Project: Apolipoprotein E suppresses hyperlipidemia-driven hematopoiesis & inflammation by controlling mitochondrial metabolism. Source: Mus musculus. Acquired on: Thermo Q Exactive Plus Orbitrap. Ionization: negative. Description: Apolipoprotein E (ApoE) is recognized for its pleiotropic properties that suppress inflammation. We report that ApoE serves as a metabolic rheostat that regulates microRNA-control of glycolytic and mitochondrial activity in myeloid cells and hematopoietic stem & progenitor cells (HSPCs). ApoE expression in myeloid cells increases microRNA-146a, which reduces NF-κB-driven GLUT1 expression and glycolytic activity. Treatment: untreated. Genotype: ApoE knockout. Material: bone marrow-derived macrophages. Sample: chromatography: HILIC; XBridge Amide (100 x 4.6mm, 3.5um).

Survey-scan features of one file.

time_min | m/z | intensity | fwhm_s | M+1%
7.81 | 128.0316 | 2.8e5 | 17 | -
7.81 | 160.9356 | 2.7e5 | 19 | -
7.81 | 259.1552 | 2.6e5 | 7 | -
7.81 | 199.0977 | 2.6e5 | 17 | -
7.81 | 253.9418 | 2.5e5 | 8 | -
7.81 | 245.1395 | 2.5e5 | 7 | -
7.81 | 252.9788 | 2.5e5 | 25 | -
7.81 | 227.1290 | 2.4e5 | 7 | -
7.81 | 241.1082 | 2.4e5 | 10 | -
7.81 | 205.1082 | 2.4e5 | 8 | -
7.81 | 172.0981 | 2.3e5 | 32 | -
7.81 | 229.1446 | 2.3e5 | 17 | -
7.81 | 227.0925 | 2.2e5 | 8 | -
7.81 | 289.1017 | 2.2e5 | 5 | -
7.81 | 128.0105 | 2.2e5 | 19 | -
7.81 | 164.0355 | 2.1e5 | 7 | -
7.81 | 237.0045 | 2.1e5 | 7 | -
7.81 | 231.0456 | 2.0e5 | 7 | -
7.81 | 303.1449 | 1.9e5 | 13 | -
7.81 | 99.0087 | 1.8e5 | 27 | -
7.81 | 217.0485 | 1.7e5 | 12 | -
7.81 | 213.0770 | 1.7e5 | 12 | -
7.81 | 283.1187 | 1.7e5 | 5 | -
7.81 | 157.0620 | 1.7e5 | 25 | -
7.81 | 207.0665 | 1.7e5 | 10 | -
7.81 | 171.0776 | 1.7e5 | 8 | -
7.81 | 156.0434 | 1.6e5 | 7 | -
7.81 | 99.9257 | 1.5e5 | 10 | -
7.81 | 128.0746 | 1.5e5 | 10 | -
7.81 | 131.9570 | 1.5e5 | 29 | -
7.81 | 211.9311 | 1.5e5 | 17 | -
7.81 | 229.1348 | 1.5e5 | 10 | -
7.81 | 177.8602 | 1.5e5 | 7 | -
7.81 | 192.0668 | 1.4e5 | 27 | -
7.81 | 212.9283 | 1.4e5 | 12 | -
7.81 | 301.1293 | 1.4e5 | 20 | -
7.81 | 220.9710 | 1.3e5 | 19 | -
7.81 | 148.8639 | 1.3e5 | 13 | -
7.81 | 319.2414 | 1.2e5 | 13 | -
7.81 | 195.0431 | 1.0e5 | 8 | -
7.81 | 86.0252 | 1.0e5 | 27 | -
7.81 | 193.0871 | 1.0e5 | 20 | -
7.81 | 241.1448 | 1.0e5 | 10 | -
7.81 | 141.0924 | 9.9e4 | 8 | -
7.81 | 199.9542 | 9.5e4 | 12 | -
7.81 | 127.0766 | 9.0e4 | 44 | -
7.83 | 142.0510 | 1.1e6 | 34 | 8
7.83 | 235.0451 | 1.0e6 | 7 | -
7.83 | 288.9860 | 1.0e6 | 7 | -
7.83 | 187.0610 | 8.8e5 | 8 | -
7.83 | 115.0765 | 8.5e5 | 7 | -
7.83 | 175.0614 | 8.0e5 | 27 | -
7.83 | 161.0821 | 6.4e5 | 8 | -
7.83 | 217.0718 | 6.3e5 | 7 | -
7.83 | 321.0812 | 6.0e5 | 7 | -
7.83 | 185.0457 | 5.6e5 | 8 | -
7.83 | 351.1025 | 5.4e5 | 12 | 21
7.83 | 73.0296 | 5.1e5 | 76 | -
7.83 | 168.8323 | 4.8e5 | 8 | -
7.83 | 129.0922 | 4.7e5 | 7 | -
7.83 | 131.0714 | 4.6e5 | 52 | -
7.83 | 387.0790 | 4.6e5 | 8 | -
7.83 | 177.0407 | 4.4e5 | 12 | -
7.83 | 231.0875 | 4.4e5 | 20 | -
7.83 | 314.9825 | 4.1e5 | 7 | -
7.83 | 114.0244 | 3.8e5 | 10 | -
7.83 | 203.0562 | 3.7e5 | 7 | -
7.83 | 201.0579 | 3.6e5 | 8 | -
7.83 | 225.0438 | 3.5e5 | 7 | -
7.83 | 85.0047 | 3.3e5 | 51 | -
7.83 | 207.0876 | 3.1e5 | 7 | -
7.83 | 149.0456 | 2.9e5 | 8 | -
7.83 | 166.0641 | 2.8e5 | 8 | -
7.83 | 231.1237 | 2.7e5 | 8 | -
7.83 | 243.0625 | 2.4e5 | 7 | -
7.83 | 211.0283 | 2.4e5 | 7 | -
7.83 | 144.0303 | 2.4e5 | 25 | -
7.83 | 213.1135 | 2.3e5 | 7 | -
7.83 | 154.9339 | 2.3e5 | 19 | -
7.83 | 119.9471 | 2.3e5 | 13 | -
7.83 | 189.1134 | 2.3e5 | 13 | -
7.83 | 197.0223 | 2.2e5 | 12 | -
7.83 | 229.0718 | 2.2e5 | 32 | -
7.83 | 287.1137 | 2.1e5 | 8 | -
7.83 | 141.0559 | 1.9e5 | 7 | -
7.83 | 185.0224 | 1.9e5 | 22 | -
7.83 | 289.1295 | 1.9e5 | 8 | -
7.83 | 389.0761 | 1.7e5 | 12 | -
7.83 | 315.1453 | 1.6e5 | 13 | -
7.83 | 267.0544 | 1.6e5 | 15 | -
7.83 | 200.0930 | 1.4e5 | 8 | -
7.83 | 101.0608 | 1.4e5 | 8 | -
7.83 | 239.1291 | 1.4e5 | 24 | -
7.83 | 250.8799 | 1.4e5 | 10 | -
7.83 | 138.8603 | 1.3e5 | 32 | -
7.83 | 180.8598 | 1.3e5 | 17 | -
7.83 | 150.8868 | 1.3e5 | 18 | -
7.83 | 371.1052 | 1.2e5 | 17 | -
7.83 | 159.9393 | 1.2e5 | 37 | -
7.83 | 209.0586 | 1.1e5 | 12 | -
7.83 | 279.0877 | 1.1e5 | 13 | -
7.83 | 199.1340 | 1.1e5 | 51 | -
7.83 | 199.0613 | 1.1e5 | 17 | -
7.83 | 152.8838 | 1.0e5 | 20 | -
7.83 | 155.0715 | 9.6e4 | 12 | -
7.83 | 166.0278 | 9.2e4 | 19 | -
7.83 | 169.0872 | 9.2e4 | 41 | -
7.83 | 253.1447 | 9.1e4 | 29 | -
7.83 | 112.9994 | 8.5e4 | 20 | -
7.86 | 201.0770 | 8.6e5 | 10 | -
7.86 | 89.1120 | 6.3e5 | 12 | -
7.86 | 88.9367 | 5.7e5 | 10 | -
7.86 | 89.0549 | 3.5e5 | 8 | -
7.86 | 112.8960 | 3.3e5 | 17 | -
7.86 | 179.0561 | 2.9e5 | 7 | -
7.86 | 88.8510 | 2.7e5 | 13 | -
7.86 | 98.0247 | 2.5e5 | 41 | -
7.86 | 99.0451 | 2.3e5 | 13 | -
7.86 | 118.0511 | 1.5e5 | 42 | -
7.86 | 179.0716 | 1.4e5 | 13 | -
7.86 | 126.0311 | 1.3e5 | 58 | -
7.86 | 133.0315 | 1.2e5 | 7 | -
7.86 | 128.0718 | 1.1e5 | 29 | -
7.86 | 166.8606 | 1.1e5 | 15 | -
7.86 | 197.0820 | 8.2e4 | 24 | -
7.86 | 113.0609 | 7.1e4 | 13 | -
7.86 | 188.9511 | 6.0e4 | 13 | -
7.89 | 146.9832 | 8.2e5 | 8 | -
7.89 | 89.0018 | 6.3e5 | 8 | -
7.89 | 171.0274 | 4.9e5 | 13 | -
7.89 | 162.9571 | 3.9e5 | 8 | -
7.89 | 168.9143 | 3.5e5 | 17 | -
7.89 | 152.9367 | 3.2e5 | 17 | -
7.89 | 88.9939 | 3.2e5 | 10 | -
7.89 | 89.1983 | 3.0e5 | 10 | -
7.89 | 170.9114 | 2.6e5 | 19 | -
7.89 | 148.9802 | 2.3e5 | 8 | -
7.89 | 231.0363 | 2.2e5 | 8 | -
7.89 | 247.0136 | 2.0e5 | 7 | -
7.89 | 122.0248 | 1.7e5 | 57 | -
7.89 | 195.9060 | 1.7e5 | 30 | -
7.89 | 130.0823 | 1.6e5 | 15 | -
7.89 | 222.9692 | 1.5e5 | 7 | -
7.89 | 206.9918 | 1.4e5 | 7 | -
7.89 | 182.9474 | 9.5e4 | 7 | -
7.89 | 168.8579 | 8.3e4 | 19 | -
7.92 | 92.0346 | 7.7e5 | 56 | -
7.92 | 243.9681 | 5.3e5 | 7 | -
7.92 | 187.0017 | 2.7e5 | 10 | -
7.92 | 127.0150 | 2.0e5 | 32 | -
7.92 | 137.0245 | 1.7e5 | 64 | -
7.92 | 126.0562 | 1.5e5 | 47 | -
7.92 | 160.9077 | 1.4e5 | 74 | -
7.92 | 231.0682 | 1.4e5 | 8 | -
7.92 | 110.0248 | 1.3e5 | 68 | -
7.92 | 131.0845 | 1.2e5 | 10 | -
7.92 | 114.9205 | 1.0e5 | 29 | -
7.94 | 132.9003 | 9.1e5 | 27 | -
7.94 | 192.9587 | 8.9e5 | 20 | -
7.94 | 156.9124 | 8.7e5 | 66 | -
7.94 | 118.9696 | 8.2e5 | 39 | -
7.94 | 80.9752 | 7.3e5 | 10 | -
7.94 | 117.0558 | 6.9e5 | 25 | -
7.94 | 173.1184 | 6.0e5 | 78 | 10
7.94 | 105.0193 | 5.2e5 | 20 | -
7.94 | 201.8022 | 4.9e5 | 19 | -
7.94 | 176.9812 | 4.0e5 | 20 | -
7.94 | 216.0878 | 3.8e5 | 13 | -
7.94 | 143.0715 | 3.6e5 | 71 | -
7.94 | 157.0870 | 3.4e5 | 67 | -
7.94 | 184.0729 | 3.3e5 | 10 | -
7.94 | 159.1028 | 3.0e5 | 51 | -
7.94 | 82.9722 | 2.8e5 | 14 | -
7.94 | 194.9557 | 2.8e5 | 19 | -
7.94 | 156.0668 | 2.6e5 | 37 | -
7.94 | 147.0301 | 2.1e5 | 24 | -
7.94 | 157.8627 | 2.0e5 | 17 | -
7.94 | 185.1184 | 1.9e5 | 49 | -
7.94 | 199.0380 | 1.8e5 | 10 | -
7.94 | 178.9784 | 1.7e5 | 20 | -
7.94 | 138.8902 | 1.7e5 | 25 | -
7.94 | 102.9567 | 1.7e5 | 7 | -
7.94 | 77.0399 | 1.6e5 | 7 | -
7.94 | 170.0462 | 1.5e5 | 27 | -
7.94 | 252.0647 | 1.5e5 | 7 | -
7.94 | 190.9704 | 1.4e5 | 56 | -
7.94 | 127.0402 | 1.4e5 | 24 | -
7.94 | 116.0255 | 1.3e5 | 79 | -
7.94 | 130.0916 | 1.3e5 | 19 | -
7.94 | 118.9308 | 1.3e5 | 9 | -
7.94 | 343.0892 | 1.3e5 | 10 | -
7.94 | 239.0692 | 1.3e5 | 17 | -
7.94 | 158.8469 | 1.0e5 | 14 | -
7.94 | 259.0409 | 1.0e5 | 52 | -
7.94 | 241.0719 | 1.0e5 | 17 | -
7.94 | 215.1653 | 9.0e4 | 25 | -
7.94 | 213.1499 | 8.9e4 | 25 | -
7.94 | 228.0645 | 8.8e4 | 7 | -
7.94 | 187.0100 | 8.7e4 | 8 | -
7.94 | 127.0514 | 7.9e4 | 39 | -
7.94 | 176.0018 | 7.8e4 | 10 | -
7.94 | 273.1709 | 7.4e4 | 22 | -
7.97 | 167.8344 | 1.0e6 | 15 | -
7.97 | 164.8363 | 5.0e5 | 12 | -
7.97 | 171.1028 | 5.0e5 | 88 | -
7.97 | 89.0280 | 4.8e5 | 17 | -
7.97 | 142.9753 | 4.7e5 | 12 | -
7.97 | 158.9101 | 4.3e5 | 49 | -
7.97 | 182.0461 | 3.8e5 | 12 | -
7.97 | 168.8363 | 3.1e5 | 17 | -
7.97 | 275.0359 | 2.8e5 | 49 | -
7.97 | 154.8689 | 2.4e5 | 17 | -
7.97 | 172.8303 | 2.4e5 | 17 | -
7.97 | 193.8157 | 2.3e5 | 15 | -
7.97 | 150.0232 | 2.2e5 | 10 | -
7.97 | 202.9876 | 1.9e5 | 9 | -
7.97 | 156.8659 | 1.8e5 | 17 | -
7.97 | 125.9002 | 1.7e5 | 37 | -
7.97 | 161.8425 | 1.5e5 | 20 | -
7.97 | 112.0405 | 1.4e5 | 72 | -
7.97 | 114.0197 | 1.2e5 | 15 | -
7.97 | 300.0677 | 1.2e5 | 24 | -
7.97 | 134.8906 | 1.1e5 | 27 | -
7.97 | 277.0329 | 1.1e5 | 52 | -
7.97 | 140.9863 | 1.1e5 | 12 | -
7.97 | 269.1032 | 1.0e5 | 15 | -
7.97 | 151.8742 | 1.0e5 | 19 | -
7.97 | 174.0773 | 7.7e4 | 17 | -
7.97 | 285.1347 | 6.9e4 | 10 | -
7.97 | 281.0339 | 6.7e4 | 10 | -
7.97 | 176.8435 | 5.9e4 | 39 | -
8.00 | 279.0043 | 8.6e5 | 51 | -
8.00 | 172.0618 | 5.9e5 | 9 | -
8.00 | 145.0144 | 4.5e5 | 12 | -
8.00 | 174.8397 | 3.1e5 | 10 | -
8.00 | 172.8426 | 2.9e5 | 10 | -
8.00 | 135.9711 | 2.8e5 | 51 | -
8.00 | 112.9225 | 2.5e5 | 66 | -
8.00 | 188.0566 | 2.5e5 | 15 | -
8.00 | 111.0200 | 2.4e5 | 88 | -
8.00 | 205.0719 | 2.3e5 | 10 | -
8.00 | 255.1240 | 1.5e5 | 22 | -
8.00 | 273.0566 | 1.1e5 | 17 | -
8.03 | 241.0306 | 1.0e6 | 56 | -
8.03 | 258.0750 | 7.3e5 | 14 | -
8.03 | 256.0594 | 7.1e5 | 17 | 11
8.03 | 164.0719 | 5.0e5 | 51 | -
8.03 | 170.8334 | 4.3e5 | 19 | -
8.03 | 156.0304 | 4.2e5 | 9 | -
8.03 | 186.0774 | 2.0e5 | 15 | -
8.03 | 158.0460 | 1.4e5 | 14 | -
8.03 | 224.0332 | 1.3e5 | 12 | -
8.03 | 243.0459 | 1.2e5 | 29 | -
8.03 | 174.0039 | 1.2e5 | 49 | -
8.03 | 236.9712 | 8.6e4 | 54 | -
8.03 | 327.0677 | 8.4e4 | 19 | -
8.03 | 278.9117 | 8.4e4 | 10 | -
8.03 | 256.8220 | 7.2e4 | 22 | -
8.03 | 159.0858 | 6.4e4 | 19 | -
8.03 | 119.0388 | 6.1e4 | 41 | -
8.06 | 144.0667 | 9.4e5 | 17 | -
8.06 | 243.0275 | 3.4e5 | 56 | 14
8.06 | 260.0720 | 2.5e5 | 14 | -
8.06 | 171.8317 | 1.4e5 | 19 | -
8.06 | 192.9674 | 1.3e5 | 57 | -
8.06 | 271.0409 | 1.3e5 | 22 | -
8.06 | 184.0206 | 1.1e5 | 14 | -
8.06 | 141.0109 | 1.1e5 | 12 | -
8.06 | 245.0666 | 8.0e4 | 44 | -
8.06 | 183.1027 | 7.5e4 | 71 | -
8.06 | 310.0378 | 5.8e4 | 10 | -
8.09 | 120.0384 | 5.9e5 | 61 | -
8.09 | 163.0614 | 2.0e5 | 19 | -
8.09 | 121.0392 | 1.2e5 | 14 | -
8.09 | 213.8800 | 1.1e5 | 20 | -
8.09 | 114.9361 | 7.7e4 | 15 | -
8.09 | 258.8191 | 6.2e4 | 17 | -
8.11 | 255.8223 | 9.0e5 | 27 | -
8.11 | 257.8193 | 8.5e5 | 27 | -
8.11 | 96.9697 | 6.9e5 | 41 | -
8.11 | 259.8161 | 2.7e5 | 27 | -
8.11 | 236.9529 | 2.5e5 | 25 | -
8.11 | 151.0613 | 2.4e5 | 17 | -
8.11 | 134.0474 | 2.2e5 | 88 | -
8.11 | 169.8344 | 2.1e5 | 20 | -
8.11 | 297.8693 | 2.1e5 | 19 | -
8.11 | 203.0232 | 1.9e5 | 19 | -
8.11 | 281.0013 | 1.7e5 | 30 | -
8.11 | 276.9149 | 1.3e5 | 14 | -
8.11 | 230.0470 | 1.1e5 | 14 | -
8.11 | 246.0208 | 1.1e5 | 12 | -
8.11 | 206.0024 | 9.9e4 | 10 | -
8.11 | 253.8269 | 6.4e4 | 15 | -
8.11 | 192.9115 | 5.8e4 | 10 | -
8.14 | 137.0358 | 3.9e5 | 19 | -
8.14 | 261.8923 | 1.1e5 | 19 | -
8.14 | 326.1249 | 9.4e4 | 19 | -
8.14 | 263.8895 | 6.9e4 | 17 | -
8.14 | 221.9766 | 6.7e4 | 10 | -
8.14 | 172.1062 | 6.6e4 | 35 | -
8.14 | 219.0080 | 6.4e4 | 41 | -
8.14 | 221.8424 | 4.0e4 | 15 | -
8.17 | 116.9286 | 6.2e5 | 47 | -
8.17 | 158.9392 | 5.2e5 | 42 | -
8.17 | 157.0119 | 2.0e5 | 12 | -
8.17 | 299.8663 | 1.8e5 | 24 | -
8.17 | 72.9932 | 1.4e5 | 49 | -
8.17 | 237.0900 | 1.4e5 | 10 | -
8.17 | 141.0114 | 1.4e5 | 20 | -
8.17 | 230.0305 | 6.0e4 | 19 | -
8.17 | 301.8632 | 5.9e4 | 17 | -
8.17 | 367.8931 | 5.9e4 | 15 | -
8.17 | 119.0254 | 5.7e4 | 22 | -
8.20 | 149.0609 | 9.0e5 | 7 | -
8.20 | 173.0264 | 3.7e5 | 7 | -
8.20 | 126.0198 | 3.0e5 | 12 | -
8.20 | 175.0249 | 2.6e5 | 10 | -
8.20 | 110.9855 | 1.8e5 | 12 | -
8.20 | 181.0144 | 1.7e5 | 7 | -
8.20 | 132.9674 | 1.5e5 | 9 | -
8.20 | 167.8372 | 1.1e5 | 14 | -
8.20 | 119.0305 | 9.0e4 | 34 | -
8.20 | 216.1322 | 8.5e4 | 9 | -
8.20 | 172.9859 | 8.1e4 | 9 | -
8.20 | 113.0609 | 7.6e4 | 24 | -
8.20 | 213.0172 | 7.4e4 | 25 | -
8.20 | 255.0876 | 6.6e4 | 14 | -
8.20 | 125.0357 | 5.9e4 | 39 | -
8.20 | 163.0766 | 4.3e4 | 15 | -
8.23 | 83.0254 | 5.4e5 | 66 | -
8.23 | 176.0930 | 1.1e5 | 12 | -
8.23 | 117.9287 | 7.1e4 | 37 | -
8.26 | 126.9051 | 3.9e5 | 49 | -
8.26 | 173.0457 | 2.4e5 | 8 | -
8.26 | 98.9668 | 2.4e5 | 41 | -
8.26 | 120.0352 | 1.6e5 | 54 | -
8.26 | 92.0256 | 1.4e5 | 91 | -
8.26 | 215.0560 | 1.3e5 | 10 | -
8.26 | 100.0039 | 7.7e4 | 44 | -
8.26 | 155.0715 | 5.3e4 | 12 | -
8.26 | 96.0092 | 5.2e4 | 29 | -
8.28 | 121.0314 | 4.0e5 | 54 | -
8.28 | 217.0377 | 2.2e5 | 22 | -
8.28 | 118.0300 | 7.3e4 | 71 | -
8.28 | 199.1705 | 5.9e4 | 42 | -
8.28 | 155.0084 | 4.8e4 | 29 | -
8.31 | 65.0145 | 8.8e5 | 32 | -
8.31 | 215.0416 | 3.0e5 | 19 | -
8.31 | 156.0053 | 1.6e5 | 44 | -
8.31 | 194.0461 | 9.2e4 | 20 | -
8.31 | 215.1470 | 6.0e4 | 17 | -
8.31 | 156.9381 | 2.7e4 | 10 | -
8.34 | 112.0517 | 2.7e5 | 46 | -
8.34 | 214.9475 | 9.8e4 | 8 | -
8.34 | 232.0099 | 8.4e4 | 25 | -
8.34 | 215.0188 | 6.8e4 | 17 | -
8.34 | 214.3826 | 6.8e4 | 17 | -
8.34 | 214.7028 | 5.7e4 | 8 | -
8.34 | 215.6846 | 5.4e4 | 17 | -
8.34 | 141.1912 | 4.4e4 | 12 | -
8.34 | 97.0294 | 3.9e4 | 23 | -
8.34 | 136.0405 | 2.9e4 | 14 | -
8.37 | 283.2643 | 5.4e5 | 104 | -
8.37 | 143.0350 | 4.8e5 | 23 | -
8.37 | 71.0139 | 4.7e5 | 20 | -
8.37 | 141.0116 | 1.6e5 | 25 | -
8.37 | 256.2364 | 1.4e5 | 99 | -
8.37 | 367.1058 | 1.3e5 | 13 | -
8.37 | 217.0193 | 8.3e4 | 20 | -
8.37 | 177.0923 | 7.6e4 | 74 | -
8.37 | 253.2174 | 5.9e4 | 35 | -
8.37 | 205.0527 | 5.8e4 | 15 | -
8.37 | 61.0198 | 5.3e4 | 12 | -
8.40 | 156.0015 | 3.3e5 | 52 | -
8.40 | 242.0519 | 3.1e5 | 19 | -
8.40 | 239.0772 | 3.0e5 | 17 | -
8.40 | 223.0201 | 2.8e5 | 47 | -
8.40 | 215.0468 | 1.4e5 | 19 | -
8.40 | 116.0663 | 1.1e5 | 12 | -
8.40 | 215.1175 | 1.0e5 | 15 | -
8.40 | 127.8974 | 7.7e4 | 46 | -
8.40 | 191.1078 | 6.2e4 | 17 | -
8.40 | 214.9169 | 5.2e4 | 15 | -
8.40 | 138.0562 | 3.7e4 | 15 | -
8.42 | 113.0245 | 4.4e5 | 19 | -
8.42 | 234.9759 | 2.0e5 | 56 | -
8.42 | 269.0878 | 1.3e5 | 15 | -
8.42 | 283.0293 | 1.1e5 | 23 | -
8.42 | 89.0479 | 8.3e4 | 15 | -
8.42 | 141.0246 | 8.0e4 | 25 | -
8.42 | 157.0144 | 6.7e4 | 15 | -
8.42 | 176.0275 | 5.3e4 | 10 | -
8.42 | 227.2016 | 5.3e4 | 23 | -
8.42 | 77.0132 | 4.5e4 | 24 | -
8.42 | 134.9757 | 4.4e4 | 8 | -
8.42 | 214.9973 | 4.2e4 | 15 | -
8.45 | 278.0438 | 3.1e5 | 15 | -
8.45 | 276.0545 | 2.0e5 | 15 | -
8.45 | 255.0723 | 2.0e5 | 13 | -
8.45 | 238.0252 | 1.4e5 | 15 | -
